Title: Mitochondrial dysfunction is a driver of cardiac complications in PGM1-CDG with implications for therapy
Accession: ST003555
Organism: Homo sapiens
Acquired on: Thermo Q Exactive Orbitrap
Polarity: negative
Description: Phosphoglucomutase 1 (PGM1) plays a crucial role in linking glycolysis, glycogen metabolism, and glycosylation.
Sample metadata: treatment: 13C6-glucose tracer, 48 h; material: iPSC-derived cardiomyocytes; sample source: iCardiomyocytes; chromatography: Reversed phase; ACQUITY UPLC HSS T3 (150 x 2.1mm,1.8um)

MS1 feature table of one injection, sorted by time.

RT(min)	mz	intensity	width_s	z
12.44	183.027	3.1e6	62	-
12.44	147.066	2.6e6	62	-
12.44	187.061	5.7e5	100	-
12.46	192.034	4.4e5	15	-
12.47	218.140	1.0e7	203	-
12.52	100.934	6.5e6	14	-
12.52	147.030	5.5e5	14	-
12.53	119.035	5.3e6	14	-
12.53	202.072	6.1e5	46	-
12.56	155.002	7.6e6	2	-
12.59	172.098	4.2e6	154	-
12.60	178.051	3.6e6	15	1
12.60	153.056	4.8e5	3	-
12.62	130.944	1.3e7	5	-
12.62	114.093	3.5e6	63	-
12.62	115.922	8.2e5	3	-
12.62	101.026	6.5e5	3	-
12.63	189.077	6.6e5	70	-
12.66	147.030	6.3e5	7	-
12.66	153.056	4.7e5	28	-
12.69	188.093	1.3e6	53	-
12.70	181.051	8.5e5	16	-
12.70	113.025	6.1e5	176	-
12.73	141.056	1.0e6	6	-
12.76	159.030	4.3e5	23	-
12.77	130.944	1.3e7	16	-
12.77	122.061	6.3e5	216	-
12.77	113.061	5.3e5	136	-
12.78	119.035	5.6e6	10	-
12.78	108.996	1.5e6	138	-
12.87	147.030	9.1e5	12	-
12.89	87.009	9.6e6	4	-
12.89	100.934	6.2e6	79	-
12.89	157.051	4.5e5	94	-
12.90	155.002	7.7e6	71	-
12.91	117.019	5.0e6	21	-
12.93	141.056	1.2e6	35	-
12.93	119.035	5.1e6	12	-
12.93	246.171	5.1e5	77	-
12.95	144.067	1.2e6	56	-
12.98	176.039	7.9e5	15	-
13.02	169.017	1.4e6	220	-
13.02	244.155	4.4e5	126	-
13.03	159.066	6.6e5	112	-
13.04	89.049	7.0e5	46	-
13.07	87.009	8.8e6	10	-
13.07	101.024	7.9e6	41	-
13.07	88.049	7.4e6	72	-
13.08	158.082	2.0e6	30	1
13.11	147.030	1.9e6	14	-
13.12	130.944	1.2e7	17	-
13.12	119.035	5.1e6	8	-
13.12	169.048	3.6e6	56	1
13.12	94.981	3.2e6	213	-
13.12	103.004	1.6e6	23	-
13.12	186.077	6.0e5	108	-
13.16	242.140	5.9e5	101	-
13.17	112.986	8.0e6	11	-
13.17	146.025	1.4e6	1298	-
13.21	112.986	1.3e7	10	-
13.23	181.010	5.1e5	144	-
13.24	99.009	1.2e6	38	-
13.24	127.040	1.1e6	86	-
13.24	150.056	1.0e6	284	1
13.27	73.030	1.7e6	32	-
13.31	243.081	1.3e6	13	1
13.32	199.022	7.0e5	23	-
13.33	130.944	1.0e7	2	-
13.37	141.056	1.1e6	2	-
13.37	611.145	8.5e5	19	-
13.37	261.073	8.2e5	22	-
13.38	133.014	1.0e7	10	-
13.44	133.014	1.5e7	5	-
13.44	247.057	1.2e6	17	-
13.46	154.087	3.7e6	72	-
13.47	115.040	8.0e6	16	-
13.50	115.040	8.9e6	3	-
13.50	147.030	8.2e6	11	-
13.50	214.181	4.6e6	167	-
13.55	112.986	1.3e7	6	-
13.57	87.009	8.1e6	70	-
13.57	212.911	9.4e5	18	-
13.57	99.006	7.0e5	152	-
13.57	258.207	5.7e5	66	-
13.58	115.040	1.4e7	5	-
13.58	147.030	1.2e7	4	-
13.58	210.029	4.2e6	15	1
13.58	113.022	1.3e6	152	-
13.58	232.010	1.2e6	15	-
13.58	274.166	7.7e5	76	-
13.58	421.064	4.6e5	9	-
13.59	175.036	5.7e5	12	-
13.61	116.929	1.6e7	3	-
13.62	236.023	7.2e5	14	-
13.62	132.030	4.7e5	15	-
13.63	112.986	1.4e7	12	-
13.63	115.004	3.0e6	6	-
13.65	130.944	1.1e7	49	-
13.66	145.087	3.1e6	23	-
13.66	190.054	6.6e5	15	-
13.66	125.024	4.5e5	20	-
13.69	119.035	5.5e6	39	-
13.69	133.017	1.0e6	2	-
13.71	536.069	4.3e5	10	-
13.72	71.014	6.2e5	6	-
13.74	115.004	1.4e7	5	-
13.74	131.035	2.7e6	22	-
13.75	212.075	1.5e7	137	-
13.75	228.197	4.8e5	33	-
13.76	133.012	1.7e6	6	-
13.76	133.012	1.6e6	2	-
13.80	174.041	5.9e6	2	-
13.80	135.021	4.8e5	20	-
13.81	129.019	6.4e6	14	-
13.81	215.017	2.7e6	15	1
13.82	71.014	1.0e6	8	-
13.82	236.999	7.6e5	14	-
13.82	289.017	7.2e5	9	-
13.82	154.996	5.8e5	17	-
13.84	135.019	3.8e6	17	1
13.84	143.071	1.7e6	91	1
13.84	271.043	5.2e5	9	-
13.85	212.075	1.4e7	6	-
13.85	197.043	2.0e6	17	1
13.87	119.035	4.9e6	3	-
13.87	161.046	2.4e6	33	1
13.88	587.030	7.9e5	19	-
13.88	613.140	5.8e5	13	1
13.89	71.014	1.0e6	4	-
13.90	119.035	5.0e6	4	-
13.90	145.014	2.5e6	9	-
13.91	130.051	6.6e6	3	-
13.93	174.036	1.6e6	2	-
13.93	229.033	5.0e5	21	-
13.94	212.075	1.4e7	18	-
13.94	129.019	9.0e6	17	1
13.94	232.939	2.9e6	19	-
13.95	174.037	2.2e6	3	-
13.95	246.955	6.5e5	15	-
13.95	87.047	4.4e5	3	-
13.96	163.025	8.6e5	42	-
13.96	330.044	5.8e5	10	-
13.97	174.033	6.3e5	11	-
13.98	119.035	5.9e6	42	-
13.98	156.030	1.8e6	5	-
13.99	174.037	3.6e6	3	-
13.99	174.035	1.6e6	3	-
13.99	147.020	6.9e5	2	-
13.99	174.032	6.3e5	5	-
13.99	174.017	4.9e5	4	-
13.99	145.014	4.6e6	6	-
14.01	174.064	6.6e5	7	-
14.02	565.049	9.2e6	18	1
14.02	88.040	2.7e6	7	-
14.02	133.017	1.0e6	6	-
14.02	173.374	7.2e5	4	-
14.03	188.056	4.0e6	5	-
14.03	88.049	2.0e6	51	-
14.03	132.030	1.1e6	14	-
14.03	147.020	7.2e5	3	-
14.03	271.971	6.8e5	13	-
14.04	114.020	4.7e6	16	-
14.04	156.030	2.5e6	4	1
14.04	112.040	2.2e6	14	-
14.04	174.711	6.7e5	7	-
14.04	133.012	6.7e5	7	-
14.05	273.966	1.2e7	14	1
14.05	256.044	4.7e6	17	1
14.05	196.023	2.0e6	16	1
14.05	371.070	1.3e6	10	1
14.05	274.966	1.3e6	13	-
14.05	349.088	7.9e5	11	1
14.05	71.014	6.9e5	3	-
14.06	312.070	6.9e5	15	-
14.07	88.041	2.6e6	9	-
14.08	134.018	3.9e6	4	-
14.08	156.030	2.2e6	9	-
14.08	278.025	5.7e5	19	-
14.09	174.019	4.9e5	3	-
14.13	130.051	1.6e7	2	-
14.13	188.056	6.5e6	5	1
14.13	174.038	3.7e6	9	-
14.15	141.017	1.5e7	5	-
14.15	628.057	1.1e6	25	-
14.16	188.056	7.2e6	6	1
14.20	101.024	1.3e7	7	-
14.20	342.043	4.9e5	11	-
14.21	116.929	1.2e7	8	-
14.26	166.996	4.7e6	7	-
14.26	197.043	2.9e6	21	1
14.26	117.044	5.0e5	22	-
14.29	116.929	1.4e7	4	-
14.29	149.009	1.2e6	26	-
14.29	254.103	8.0e5	18	1
14.30	283.043	6.0e5	16	-
14.31	116.929	1.4e7	5	-
14.32	200.950	1.5e6	26	-
14.32	118.999	1.3e6	31	-
14.32	355.947	4.8e5	20	-
14.33	244.939	4.4e6	27	1
